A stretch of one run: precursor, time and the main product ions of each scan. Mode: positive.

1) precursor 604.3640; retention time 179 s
59.065, 3
74.098, 100
88.113, 13
101.105, 4
119.085, 5
133.063, 14
263.132, 20
435.179, 41
531.274, 64
542.155, 5
544.354, 36
544.375, 5
587.323, 99
587.467, 8
602.445, 5

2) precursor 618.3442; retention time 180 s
88.077, 10
88.113, 100
119.086, 7
133.060, 3
229.002, 2
247.133, 2
263.121, 2
397.200, 4
435.170, 12
435.191, 2
531.248, 7
531.276, 27
545.262, 3
545.283, 2
558.149, 3
559.168, 16
562.280, 2
583.477, 2
600.460, 3
601.394, 3

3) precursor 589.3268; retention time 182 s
59.063, 30
59.087, 1
305.242, 1
529.205, 1
529.226, 1
545.180, 1
571.458, 1
587.445, 1
589.325, 100

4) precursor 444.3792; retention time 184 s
59.062, 7
88.117, 1
133.084, 2
143.106, 3
149.127, 2
185.118, 2
307.237, 8
309.219, 2
310.212, 3
315.183, 2
323.225, 30
323.250, 2
324.230, 100
342.229, 2
371.222, 2
381.368, 6
383.245, 6
384.249, 22
384.298, 2
385.202, 1
395.339, 2
403.295, 4
408.399, 3
409.365, 11
426.339, 4
427.291, 2
427.308, 3
427.324, 5
427.379, 7
444.378, 19

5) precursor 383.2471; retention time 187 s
322.202, 1
323.226, 100
324.217, 1
341.240, 3
383.250, 27

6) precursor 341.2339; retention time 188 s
77.040, 1
84.082, 1
152.061, 4
153.093, 1
175.146, 2
240.157, 2
247.050, 2
296.299, 3
323.227, 100
323.256, 2
341.235, 8

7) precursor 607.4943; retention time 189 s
323.226, 100
341.238, 4
431.386, 4
547.253, 2
572.496, 2
590.480, 3
607.495, 71

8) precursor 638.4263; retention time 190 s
59.063, 20
294.209, 1
294.236, 1
363.164, 1
509.189, 1
582.233, 1
593.361, 1
603.486, 1
621.308, 11
621.339, 1
621.496, 1
638.424, 100

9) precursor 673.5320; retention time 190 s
329.242, 100
367.281, 17
389.263, 5
613.483, 2
613.501, 4
673.533, 65

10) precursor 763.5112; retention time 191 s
184.074, 1
309.211, 13
327.229, 1
365.240, 1
367.286, 1
383.245, 8
401.257, 8
419.175, 1
419.222, 7
419.303, 1
419.348, 2
475.289, 2
616.176, 9
616.422, 2
629.428, 1
630.443, 1
635.493, 11
653.500, 15
667.513, 2
690.461, 6
703.457, 1
703.485, 1
705.463, 1
722.453, 1
727.539, 23
761.040, 1
763.513, 100

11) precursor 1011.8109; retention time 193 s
309.209, 4
383.246, 2
401.257, 1
635.494, 2
653.505, 3
667.518, 87
727.539, 10
951.787, 2
1011.809, 100

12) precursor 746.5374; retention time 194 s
95.086, 1
113.096, 23
184.071, 1
339.328, 1
343.248, 1
356.294, 2
391.284, 1
401.295, 1
402.242, 1
402.345, 1
413.269, 4
513.344, 2
561.308, 1
599.415, 16
617.424, 40
633.179, 1
686.495, 1
728.547, 1
729.328, 1
729.516, 8
744.181, 1
746.538, 100

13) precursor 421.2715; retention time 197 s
59.059, 2
88.076, 1
88.114, 13
112.999, 20
143.160, 2
169.027, 81
178.110, 2
198.959, 3
253.255, 2
256.967, 2
256.999, 5
278.101, 1
298.010, 4
298.289, 2
300.990, 2
309.207, 1
313.011, 3
314.000, 4
320.202, 2
321.147, 4
326.041, 9
336.201, 2
338.200, 4
338.222, 2
338.963, 6
339.206, 5
344.056, 4
356.082, 2
361.050, 2
379.209, 2
385.342, 3
386.351, 4
403.354, 8
404.145, 4
404.233, 2
421.272, 100

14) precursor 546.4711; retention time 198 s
95.087, 2
125.097, 2
135.117, 4
139.112, 2
149.132, 2
153.126, 3
163.149, 2
171.137, 3
184.074, 2
191.178, 4
199.171, 4
209.187, 3
227.128, 3
241.214, 2
247.229, 3
251.239, 2
255.229, 5
269.249, 5
275.278, 2
279.266, 3
293.284, 3
297.280, 7
311.292, 3
311.327, 2
325.312, 3
373.383, 17
391.394, 40
409.403, 100
437.396, 46
487.275, 5
493.426, 12
511.394, 4
511.432, 26
529.361, 6
529.449, 88
546.478, 23

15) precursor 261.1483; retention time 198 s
57.072, 10
59.061, 6
88.074, 8
98.976, 100
99.980, 39
140.002, 19
141.009, 38
158.997, 34
159.999, 25
160.040, 12
201.029, 23
201.068, 19
220.149, 8
226.186, 12

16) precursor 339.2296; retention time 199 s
55.062, 7
57.072, 8
84.084, 9
98.979, 31
114.963, 11
121.064, 16
127.089, 6
149.136, 9
158.996, 66
177.167, 16
219.017, 25
222.189, 15
225.089, 7
227.093, 18
239.103, 19
256.953, 26
256.968, 12
267.129, 14
278.939, 16
281.152, 76
283.167, 100
322.216, 9
339.226, 67

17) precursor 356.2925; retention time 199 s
57.074, 4
74.098, 2
88.114, 1
89.058, 1
95.085, 1
121.063, 8
133.060, 1
149.094, 1
175.111, 2
177.128, 3
191.994, 1
201.136, 2
213.119, 2
225.091, 3
227.108, 19
239.108, 5
251.102, 1
253.131, 1
253.147, 1
266.127, 1
267.139, 8
281.155, 42
283.171, 73
297.286, 1
308.295, 1
339.229, 32
339.297, 1
339.322, 6
356.292, 100

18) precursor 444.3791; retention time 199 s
59.063, 48
71.093, 3
88.115, 2
100.113, 5
315.193, 14
323.227, 10
324.225, 21
381.371, 2
384.261, 12
399.240, 7
409.357, 7
426.380, 6
427.205, 6
427.269, 6
427.295, 11
427.371, 3
444.375, 100

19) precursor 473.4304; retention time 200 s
59.062, 17
88.078, 27
88.112, 100
353.221, 33
413.244, 20
413.263, 45
473.435, 89

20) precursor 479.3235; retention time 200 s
59.065, 18
88.075, 6
88.113, 100
89.116, 32
149.032, 1
392.269, 4
419.259, 2
443.377, 4
461.408, 8

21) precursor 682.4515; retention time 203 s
59.064, 8
59.074, 4
113.095, 3
119.087, 5
133.067, 9
133.093, 3
165.035, 3
235.154, 5
237.164, 11
279.109, 5
307.125, 2
353.183, 4
397.200, 12
411.179, 4
498.759, 3
531.260, 15
531.284, 13
553.312, 3
553.431, 9
581.286, 15
608.267, 8
622.169, 10
622.421, 3
637.296, 11
637.338, 39
647.490, 7
665.352, 40
682.443, 100

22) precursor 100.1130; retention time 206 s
53.003, 1
53.041, 3
53.053, 1
55.057, 79
59.066, 3
79.056, 1
83.087, 72
100.113, 100

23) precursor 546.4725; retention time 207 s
71.092, 4
143.105, 5
163.147, 4
185.156, 8
199.177, 8
241.220, 4
255.229, 13
266.177, 7
269.247, 16
296.222, 2
311.295, 7
321.308, 15
325.304, 5
373.384, 28
391.387, 62
409.404, 100
437.391, 12
437.403, 6
437.416, 17
459.297, 6
459.314, 15
486.337, 3
487.272, 3
511.389, 6
511.421, 28
511.441, 11
529.355, 13
529.425, 29
529.447, 88
546.473, 38

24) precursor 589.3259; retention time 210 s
59.063, 13
529.290, 3
572.275, 2
589.329, 100

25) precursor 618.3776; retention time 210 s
88.079, 1
88.113, 22
119.084, 2
235.149, 1
391.276, 2
411.181, 1
441.302, 1
496.228, 1
500.154, 1
531.280, 4
558.173, 2
559.163, 9
580.314, 1
601.310, 1
616.395, 1
618.378, 100

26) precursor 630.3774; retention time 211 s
83.089, 1
100.114, 11
119.086, 8
127.081, 1
133.067, 3
235.148, 3
238.194, 1
240.134, 1
263.123, 4
357.066, 1
373.102, 2
397.209, 7
411.189, 1
413.270, 1
496.164, 1
531.012, 2
531.242, 1
531.274, 45
570.271, 1
570.384, 2
598.458, 2
612.472, 1
630.380, 100

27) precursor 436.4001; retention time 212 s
57.073, 6
59.052, 2
71.088, 9
84.080, 2
85.099, 3
88.111, 2
99.115, 9
113.131, 6
117.096, 4
127.090, 2
127.145, 2
133.087, 1
149.024, 55
167.031, 16
169.198, 3
173.098, 2
223.154, 2
227.242, 7
231.113, 3
252.124, 1
261.147, 12
275.170, 2
279.173, 1
285.276, 8
335.205, 2
343.318, 2
353.175, 2
353.210, 9
391.287, 64
401.315, 2
401.338, 9
419.254, 3
419.312, 11
419.323, 2
419.373, 100
436.398, 46

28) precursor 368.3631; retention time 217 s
59.063, 100
59.089, 2
84.084, 3
88.113, 7
89.112, 2
100.112, 1
101.061, 2
102.090, 4
155.086, 2
183.075, 2
196.139, 2
197.134, 3
199.959, 2
212.137, 2
239.151, 5
267.135, 3
267.171, 2
268.124, 3
275.274, 3
281.093, 4
281.208, 3
285.149, 1
308.194, 2
308.290, 1
309.181, 1
310.307, 1
333.252, 2
333.277, 6
333.310, 5
350.301, 2
351.191, 4
351.222, 2
351.235, 10
351.274, 5
351.324, 16
368.362, 71

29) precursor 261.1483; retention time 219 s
98.976, 80
99.977, 10
140.001, 12
141.005, 21
159.001, 23
159.032, 15
160.001, 42
160.033, 7
200.969, 7
201.018, 11
201.066, 4
202.131, 11
219.118, 11
244.163, 4
261.146, 100

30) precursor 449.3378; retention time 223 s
59.063, 35
330.148, 4
348.186, 1
389.336, 2
431.380, 1
449.335, 100

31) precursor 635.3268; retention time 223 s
159.077, 1
163.114, 3
189.037, 1
219.170, 2
219.178, 1
223.050, 1
241.191, 3
271.201, 2
279.118, 3
297.114, 3
335.173, 1
361.092, 8
417.171, 1
467.135, 14
467.160, 1
498.152, 2
523.201, 30
573.137, 1
573.187, 3
573.379, 1
575.395, 2
579.212, 1
579.264, 29
599.382, 3
599.403, 1
618.160, 1
618.172, 7
626.964, 1
635.327, 100

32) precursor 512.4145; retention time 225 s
89.061, 4
113.063, 1
125.060, 1
133.086, 7
155.072, 1
177.091, 6
177.112, 4
221.137, 2
239.146, 1
283.173, 1
317.326, 2
323.333, 1
327.202, 31
333.310, 2
335.331, 2
361.346, 1
363.327, 3
375.333, 1
377.296, 1
379.356, 7
381.333, 2
389.342, 2
403.358, 1
407.347, 2
413.345, 1
417.338, 2
421.369, 14
431.352, 3
435.347, 2
449.361, 6
459.343, 1
467.371, 11
477.357, 7
495.308, 2
495.371, 21
512.411, 100

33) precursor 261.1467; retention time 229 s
98.975, 100
99.980, 43
107.079, 7
140.001, 24
141.003, 39
158.995, 42
159.035, 37
159.997, 65
160.035, 9
200.024, 10
201.008, 39
201.070, 24
219.994, 20
226.181, 46

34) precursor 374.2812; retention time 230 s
88.108, 2
88.116, 4
185.152, 3
255.242, 8
311.191, 5
325.308, 8
333.277, 9
339.348, 15
357.205, 6
357.287, 6
357.300, 8
374.283, 100

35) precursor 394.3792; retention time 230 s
59.063, 100
100.116, 1
149.023, 4
150.026, 6
151.029, 12
152.033, 3
163.097, 4
168.038, 1
195.119, 8
282.159, 2
376.291, 2
377.268, 3
377.328, 8
394.378, 69

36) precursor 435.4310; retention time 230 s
55.057, 1
55.064, 1
57.076, 1
83.088, 5
100.112, 77
228.997, 4
290.187, 3
336.200, 2
352.145, 2
352.169, 1
352.191, 3
375.274, 15
400.340, 10
417.333, 4
417.369, 15
418.159, 4
435.429, 100

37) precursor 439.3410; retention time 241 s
59.066, 1
71.089, 5
83.089, 5
84.082, 2
123.118, 4
125.094, 3
133.088, 6
135.114, 1
141.130, 1
173.042, 18
174.050, 1
239.145, 8
245.233, 10
254.128, 1
263.236, 5
279.221, 12
281.245, 30
299.255, 7
315.289, 14
333.320, 7
351.332, 15
352.235, 3
361.308, 15
379.160, 3
394.289, 7
397.302, 4
398.295, 100
421.357, 7
422.360, 37

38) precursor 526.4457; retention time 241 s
87.043, 2
88.114, 92
89.061, 7
100.112, 3
102.128, 3
103.039, 9
123.117, 2
127.111, 2
131.073, 9
133.063, 6
133.084, 25
136.089, 6
147.064, 2
177.108, 7
225.178, 8
249.215, 2
253.128, 2
283.051, 7
327.185, 2
327.211, 16
341.180, 100
413.267, 24
413.289, 6
431.389, 4
445.460, 13
459.383, 6
473.412, 4
473.439, 66
491.443, 54
509.374, 11
509.407, 25
509.435, 2
509.461, 57

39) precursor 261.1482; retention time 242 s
54.987, 4
98.976, 100
99.978, 30
140.001, 20
141.009, 26
158.994, 23
159.002, 22
159.032, 12
159.991, 9
160.003, 18
160.037, 6
174.127, 7
201.025, 25
201.058, 4
202.096, 11
220.058, 4
226.146, 4
226.182, 11
244.116, 23
244.183, 4

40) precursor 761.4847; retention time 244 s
163.108, 1
179.106, 4
203.140, 1
219.174, 77
520.203, 1
576.271, 1
632.341, 1
688.394, 3
717.348, 1
744.458, 10
761.484, 100

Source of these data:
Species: Homo sapiens
Material: postmortem serum
Method: positive mode
Clinical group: Sudden Infant Death Syndrome
Dataset: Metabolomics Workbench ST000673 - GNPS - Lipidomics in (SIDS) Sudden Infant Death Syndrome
